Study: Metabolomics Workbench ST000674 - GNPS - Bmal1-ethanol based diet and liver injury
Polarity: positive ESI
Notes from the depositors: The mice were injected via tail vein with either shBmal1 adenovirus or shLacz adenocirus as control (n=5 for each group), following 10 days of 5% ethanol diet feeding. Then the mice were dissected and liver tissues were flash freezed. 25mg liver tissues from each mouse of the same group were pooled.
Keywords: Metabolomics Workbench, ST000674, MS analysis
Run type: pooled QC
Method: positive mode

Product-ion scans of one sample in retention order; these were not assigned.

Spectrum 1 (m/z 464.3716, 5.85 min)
MZ	height
74.098	30
149.021	16
165.039	2
165.090	13
165.106	5
171.142	4
219.136	2
299.017	5
405.380	29
417.321	20
429.374	35
431.384	100
447.129	12

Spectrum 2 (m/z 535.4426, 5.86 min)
MZ	height
59.063	43
85.077	5
88.118	7
165.093	10
307.293	13
307.306	4
419.245	15
440.136	5
444.383	32
445.370	90
445.392	29
475.305	33
503.402	11
503.426	100

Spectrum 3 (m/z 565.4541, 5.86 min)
MZ	height
59.064	15
120.996	11
167.179	2
193.019	3
211.025	2
284.112	6
286.128	3
289.188	4
290.184	5
429.377	17
445.359	9
487.431	3
489.395	33
505.447	7
548.370	7
548.400	32
550.410	17
565.448	100

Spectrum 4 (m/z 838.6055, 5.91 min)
MZ	height
184.073	13
653.542	1
780.551	100
820.614	4
838.605	26

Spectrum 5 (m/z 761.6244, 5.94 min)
MZ	height
184.073	25
685.557	1
703.573	100
761.614	19

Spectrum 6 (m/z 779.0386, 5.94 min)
MZ	height
86.101	5
146.983	8
184.069	34
185.074	4
439.203	5
573.482	8
573.506	8
574.457	4
574.498	8
595.467	82
596.463	8
596.489	19
719.456	100
720.433	7
720.461	38
727.558	7
756.523	7
758.554	7

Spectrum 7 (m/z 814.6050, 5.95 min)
MZ	height
184.073	16
627.538	1
628.534	1
629.544	3
631.471	4
755.463	3
756.550	100
781.567	1
796.611	7
814.613	24

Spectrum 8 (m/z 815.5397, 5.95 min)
MZ	height
184.073	16
185.080	3
630.549	1
632.471	1
756.458	4
756.553	14
757.554	100
797.585	2
797.626	6
802.540	3
815.542	38

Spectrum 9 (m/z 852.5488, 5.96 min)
MZ	height
146.984	1
184.074	6
647.507	1
669.480	14
793.469	11
794.532	1
794.566	1
834.595	20
834.647	1
852.547	100

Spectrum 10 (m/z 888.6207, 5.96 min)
MZ	height
184.073	18
528.506	2
546.520	7
628.552	2
703.587	1
744.469	2
756.569	3
757.536	1
757.573	3
803.519	3
803.542	2
830.569	100
835.635	1
870.635	25
888.618	42

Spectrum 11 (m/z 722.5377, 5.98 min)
MZ	height
184.074	1
280.262	3
462.788	2
502.493	5
502.530	1
520.507	7
521.503	1
581.478	1
631.003	1
631.521	1
638.393	2
638.420	2
652.431	1
682.442	5
693.005	7
693.519	1
722.545	100

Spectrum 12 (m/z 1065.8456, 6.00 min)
MZ	height
184.073	10
542.482	4
666.478	10
703.571	100
704.574	14
725.554	60
726.537	2
726.572	5
1065.842	31

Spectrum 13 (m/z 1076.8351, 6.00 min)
MZ	height
542.494	7
666.480	19
667.487	1
725.554	100
726.564	8
1076.837	41

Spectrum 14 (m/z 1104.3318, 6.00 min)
MZ	height
184.072	8
542.491	8
543.480	5
666.491	10
667.485	17
703.569	67
704.564	6
725.548	100
726.532	6
726.563	36
727.562	11
743.451	4
778.533	12
779.552	13
780.539	20
781.584	5
802.537	12
1104.330	96

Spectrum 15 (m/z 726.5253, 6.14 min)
MZ	height
119.087	3
503.497	3
542.492	11
543.491	48
666.480	6
667.486	100
681.468	8

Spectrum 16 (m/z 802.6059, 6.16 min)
MZ	height
184.073	20
219.174	3
220.177	1
597.481	2
619.469	20
729.597	1
743.460	22
744.550	100
782.574	3
784.585	2

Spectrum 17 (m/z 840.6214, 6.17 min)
MZ	height
184.074	11
782.567	100
840.622	23

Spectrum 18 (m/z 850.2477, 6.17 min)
MZ	height
221.085	2
223.064	2
266.999	5
281.051	9
297.085	3
341.019	9
355.071	39
371.101	28
429.090	15
445.125	17
503.115	7
519.132	4
577.121	5
782.584	2
798.045	2
815.208	15
819.992	1
850.249	100

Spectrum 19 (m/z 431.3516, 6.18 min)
MZ	height
86.099	5
164.116	5
165.089	32
166.096	18
167.073	15
167.098	11
175.120	5
177.089	5
178.091	10
206.125	7
221.127	5
307.300	5
362.256	26
371.265	57
403.353	16
413.332	6
413.356	7
431.352	100

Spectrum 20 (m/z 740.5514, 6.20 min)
MZ	height
184.073	12
557.509	1
599.498	60
681.498	1
723.403	1
729.589	2
740.544	100

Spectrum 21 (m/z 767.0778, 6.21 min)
MZ	height
184.074	99
568.496	11
581.542	46
621.486	12
625.499	16
626.512	11
668.492	21
692.489	22
705.584	60
707.459	17
708.545	12
725.548	13
726.573	11
727.569	68
728.566	13
729.588	72
745.478	13
751.572	100

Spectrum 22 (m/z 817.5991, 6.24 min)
MZ	height
184.073	21
185.076	1
550.326	1
623.498	2
645.485	16
758.483	1
759.569	2
769.476	19
805.549	1
806.567	100
807.569	12
808.575	4
809.578	4
810.584	3

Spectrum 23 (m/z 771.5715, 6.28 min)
MZ	height
184.074	18
185.077	3
579.535	1
580.540	5
581.542	3
582.542	12
754.554	1
771.571	100

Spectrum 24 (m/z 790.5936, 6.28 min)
MZ	height
125.001	2
184.073	42
605.546	3
649.514	11
732.552	100
756.551	4
757.561	3
782.576	2

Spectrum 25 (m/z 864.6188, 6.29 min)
MZ	height
184.074	12
806.567	100
846.628	2
864.619	15

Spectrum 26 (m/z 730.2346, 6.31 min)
MZ	height
86.096	2
125.005	3
184.074	100
185.077	9
712.578	6
717.607	2

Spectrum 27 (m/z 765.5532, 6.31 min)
MZ	height
184.074	8
185.077	1
579.534	2
580.537	21
623.501	8
624.506	100

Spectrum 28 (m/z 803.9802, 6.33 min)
MZ	height
86.098	2
124.999	2
146.978	3
184.074	53
185.077	5
313.268	3
441.230	2
489.247	2
599.497	5
621.480	80
745.475	100
758.569	8
782.564	72
783.571	79
784.567	26
785.564	2
785.602	2
801.994	2

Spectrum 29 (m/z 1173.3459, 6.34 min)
MZ	height
184.073	9
745.473	1
746.469	2
747.486	1
758.568	10
759.567	4
760.584	2
780.544	4
781.549	6
782.565	100
783.569	26
784.584	2
804.544	10
805.554	11
806.559	7
1173.334	10

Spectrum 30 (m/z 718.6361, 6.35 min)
MZ	height
86.098	1
125.000	3
184.073	100
185.076	27
700.578	6
716.296	2

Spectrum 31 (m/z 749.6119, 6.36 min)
MZ	height
184.072	37
185.075	4
359.259	3
360.265	7
361.273	30
362.277	30
388.258	19
389.263	17
390.274	6
484.284	4
485.288	3
608.506	31
681.478	3
717.581	7
731.492	3
739.571	7
740.581	7
749.604	100

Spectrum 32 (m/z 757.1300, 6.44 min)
MZ	height
125.001	6
184.073	100
185.076	10
478.344	2
575.490	5
576.512	4
599.495	4
696.467	3
732.543	6
755.142	2
755.565	4

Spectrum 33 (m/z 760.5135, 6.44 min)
MZ	height
86.098	2
125.000	6
184.073	100
185.076	51
186.077	24
758.142	5

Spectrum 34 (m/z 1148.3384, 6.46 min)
MZ	height
184.073	8
575.500	1
597.482	5
721.471	10
758.566	86
759.569	9
772.577	1
780.550	100
781.549	9
1148.334	20

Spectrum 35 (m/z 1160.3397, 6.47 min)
MZ	height
184.070	10
597.489	9
598.487	4
621.488	6
721.480	16
722.472	6
758.565	76
759.565	7
759.621	2
772.575	3
780.553	100
781.524	9
781.560	19
782.562	29
783.547	2
804.547	53
805.557	11
1160.329	54

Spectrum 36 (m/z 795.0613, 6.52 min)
MZ	height
184.073	100
597.478	9
625.510	10
647.501	16
648.514	15
721.482	12
722.459	15
758.568	78
759.566	50
772.499	14
780.548	92
781.555	54
782.564	38
783.573	33
784.587	65
785.586	31
786.588	19
795.063	58

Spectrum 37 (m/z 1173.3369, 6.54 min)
MZ	height
184.074	10
721.459	6
747.494	6
758.568	74
780.550	95
781.548	28
782.563	37
784.566	14
785.586	6
804.547	29
806.556	30
806.586	5
807.577	12
808.562	10
808.591	20
830.536	11
830.568	21
1173.339	100

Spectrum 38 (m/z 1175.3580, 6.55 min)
MZ	height
184.072	17
747.488	5
758.567	70
759.569	26
760.575	9
780.543	20
781.549	16
782.559	23
783.564	7
784.582	100
785.582	29
806.561	38
807.561	36
808.579	70
809.577	12
810.580	4
832.564	5
1175.343	49

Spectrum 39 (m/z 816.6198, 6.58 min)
MZ	height
184.073	18
758.566	100
808.589	1

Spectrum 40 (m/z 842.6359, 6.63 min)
MZ	height
184.074	13
784.582	100
842.633	19

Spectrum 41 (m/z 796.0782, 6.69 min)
MZ	height
125.000	2
146.980	1
184.073	100
185.076	2
602.512	2
623.501	8
624.485	2
624.503	3
747.488	7
748.493	5
766.577	7
780.555	1
784.581	53
785.583	55
786.592	1
787.590	1
794.019	2
796.069	14

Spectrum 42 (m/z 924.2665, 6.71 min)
MZ	height
207.031	3
221.078	1
223.066	1
266.999	3
281.051	7
297.083	2
341.016	7
355.069	29
371.099	27
415.033	1
429.088	22
445.120	15
463.136	1
503.111	4
519.139	2
651.137	2
889.234	13
924.267	100

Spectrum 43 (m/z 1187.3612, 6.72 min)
MZ	height
184.073	8
623.504	5
747.504	5
758.570	10
759.571	5
767.571	3
772.581	9
782.562	4
784.585	76
785.588	13
804.554	3
806.565	88
807.551	5
807.576	8
808.584	14
809.594	4
810.596	6
1187.348	100

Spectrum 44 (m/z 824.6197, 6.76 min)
MZ	height
184.074	25
185.077	2
765.473	1
766.571	100

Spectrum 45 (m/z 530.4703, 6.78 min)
MZ	height
183.175	1
257.211	11
285.241	6
313.274	13
341.307	1
495.440	100
513.451	3
530.475	9

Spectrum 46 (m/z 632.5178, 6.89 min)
MZ	height
67.058	2
119.084	2
135.115	2
145.100	2
161.135	2
243.220	2
261.222	5
263.236	2
317.249	2
333.239	2
335.257	31
337.273	39
339.289	7
489.389	2
523.448	3
597.486	100
615.497	76
632.519	71

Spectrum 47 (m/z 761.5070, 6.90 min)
MZ	height
86.098	3
125.000	7
184.073	100
185.076	37
496.340	2
497.343	2
759.148	6

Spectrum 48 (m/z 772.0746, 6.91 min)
MZ	height
124.999	2
146.982	3
184.074	100
185.076	7
186.078	2
504.347	5
577.509	3
577.541	1
578.520	3
599.499	12
600.490	9
723.490	17
724.482	3
724.510	5
760.581	83
761.584	82
762.588	3
772.073	21

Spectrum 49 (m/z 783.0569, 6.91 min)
MZ	height
125.002	3
146.983	5
184.074	100
185.077	6
467.258	3
577.517	8
577.550	3
578.516	2
599.499	32
600.509	10
641.563	2
723.491	39
724.500	16
760.580	7
760.617	2
761.587	6
780.062	4
783.065	4

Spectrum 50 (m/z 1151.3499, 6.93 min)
MZ	height
184.072	7
504.341	1
599.489	2
599.500	2
723.489	8
759.577	2
760.582	78
761.592	8
774.587	1
780.074	2
780.572	1
781.555	1
782.567	100
783.566	10
784.569	1
1151.354	41

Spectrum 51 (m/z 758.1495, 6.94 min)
MZ	height
125.001	3
184.074	100
185.076	3
756.127	3

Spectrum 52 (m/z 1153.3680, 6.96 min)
MZ	height
184.072	14
760.583	100
761.576	20
761.608	15
762.592	10
763.581	3
782.539	9
782.560	4
782.585	2
783.557	11
783.587	5
784.535	7
784.567	9
784.578	5
785.576	6
786.602	42
787.597	7
1153.355	19

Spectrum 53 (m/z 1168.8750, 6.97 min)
MZ	height
184.074	19
760.578	68
761.588	25
762.581	16
766.550	14
782.565	39
786.615	33
787.629	14
790.532	12
795.639	11
808.583	20
809.570	12
810.606	32
811.593	11
817.579	34
832.557	11
833.555	12
1168.864	100

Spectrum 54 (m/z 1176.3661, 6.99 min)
MZ	height
184.073	16
599.512	4
723.509	5
757.607	4
760.578	85
761.589	12
773.506	8
774.591	5
781.544	6
782.563	100
783.567	15
786.598	10
808.575	4
810.598	52
811.600	4
832.583	76
834.568	3
1176.364	95

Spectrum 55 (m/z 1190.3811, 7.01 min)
MZ	height
184.073	9
758.570	2
760.580	48
761.588	8
782.565	8
783.569	5
784.576	5
786.595	9
787.592	6
808.583	11
809.582	8
810.596	100
811.601	15
812.602	3
832.578	9
833.582	8
834.585	5
1190.368	24

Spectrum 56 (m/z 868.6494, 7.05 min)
MZ	height
184.073	11
810.598	100
868.652	19

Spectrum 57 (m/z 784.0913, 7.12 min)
MZ	height
125.000	3
184.074	100
185.075	6
760.570	3
780.549	3
781.553	3

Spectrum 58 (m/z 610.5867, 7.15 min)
MZ	height
59.064	6
255.228	3
283.263	13
311.255	4
311.292	3
312.261	7
313.265	4
337.265	3
338.272	5
339.278	5
369.339	2
369.353	2
501.450	1
573.480	2
573.502	2
575.494	100
593.501	9
610.579	83

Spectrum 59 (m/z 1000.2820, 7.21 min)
MZ	height
281.053	4
341.019	5
342.020	3
355.069	12
356.068	5
357.068	7
371.103	11
372.099	6
373.098	6
429.086	7
430.088	4
431.084	6
445.120	8
446.121	4
447.118	5
505.109	3
965.254	12
1000.286	100

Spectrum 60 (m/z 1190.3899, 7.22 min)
MZ	height
184.073	5
625.525	2
749.497	4
749.520	2
760.585	2
782.561	2
783.560	2
785.571	1
786.599	64
787.598	2
796.572	1
808.577	100
809.588	9
810.585	3
811.592	3
812.589	2
833.570	1
1190.379	70

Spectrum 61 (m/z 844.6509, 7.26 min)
MZ	height
184.073	14
682.633	2
786.599	100

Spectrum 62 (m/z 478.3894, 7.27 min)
MZ	height
88.113	100
337.274	2
391.277	4
478.386	40

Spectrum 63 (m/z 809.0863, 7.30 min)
MZ	height
86.098	2
146.983	3
184.073	100
185.076	4
603.521	3
603.543	4
625.515	35
626.519	7
749.506	35
750.486	2
750.508	6
750.532	3
782.557	2
786.596	59
787.602	84
788.604	43
789.597	3
805.564	3

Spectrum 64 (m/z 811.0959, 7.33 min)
MZ	height
125.001	3
184.073	100
185.076	4
526.338	2
625.510	3
651.541	3
652.543	2
750.516	2
751.517	2
775.513	4
786.597	18
787.601	18
808.580	20
809.583	20
811.103	13

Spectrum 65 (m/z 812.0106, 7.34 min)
MZ	height
125.000	3
184.073	100
185.077	5
809.584	1
810.017	1

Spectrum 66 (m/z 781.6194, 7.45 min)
MZ	height
184.073	1
598.493	1
598.549	11
639.565	1
640.569	13
722.542	20
781.612	100

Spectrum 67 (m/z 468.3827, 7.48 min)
MZ	height
89.063	19
133.087	24
177.108	8
177.125	1
195.129	2
239.150	7
283.176	100
451.355	19
451.388	2
451.448	3

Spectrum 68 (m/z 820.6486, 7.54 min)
MZ	height
184.073	23
761.537	2
762.598	100

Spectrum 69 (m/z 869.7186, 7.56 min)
MZ	height
184.073	17
782.564	2
786.599	1
796.618	1
811.665	100
869.719	12

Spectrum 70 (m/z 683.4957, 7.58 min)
MZ	height
439.216	2
441.212	2
442.211	2
495.268	3
496.272	4
497.269	9
498.274	7
552.318	2
553.313	1
553.335	6
554.337	15
609.385	5
609.411	2
610.396	20
665.440	1
665.472	1
666.459	100
683.488	15

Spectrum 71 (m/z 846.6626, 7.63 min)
MZ	height
184.074	11
788.614	100
846.655	32

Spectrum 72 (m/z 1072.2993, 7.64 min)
MZ	height
207.035	1
221.082	1
267.002	2
281.053	5
341.020	3
355.070	17
371.100	14
429.090	9
445.122	8
503.107	5
519.132	1
577.140	1
593.132	1
667.175	1
788.616	1
815.206	1
1037.269	11
1072.301	100

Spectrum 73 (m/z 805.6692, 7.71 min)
MZ	height
184.072	24
385.272	2
386.275	1
420.323	1
421.325	1
622.489	2
622.610	1
664.576	1
746.485	2
746.599	1
747.606	5
751.524	1
762.579	1
788.614	3
789.613	3
799.672	1
800.660	2
805.674	100

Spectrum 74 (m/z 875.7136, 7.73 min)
MZ	height
184.073	15
185.078	1
787.601	1
788.613	100
817.640	7
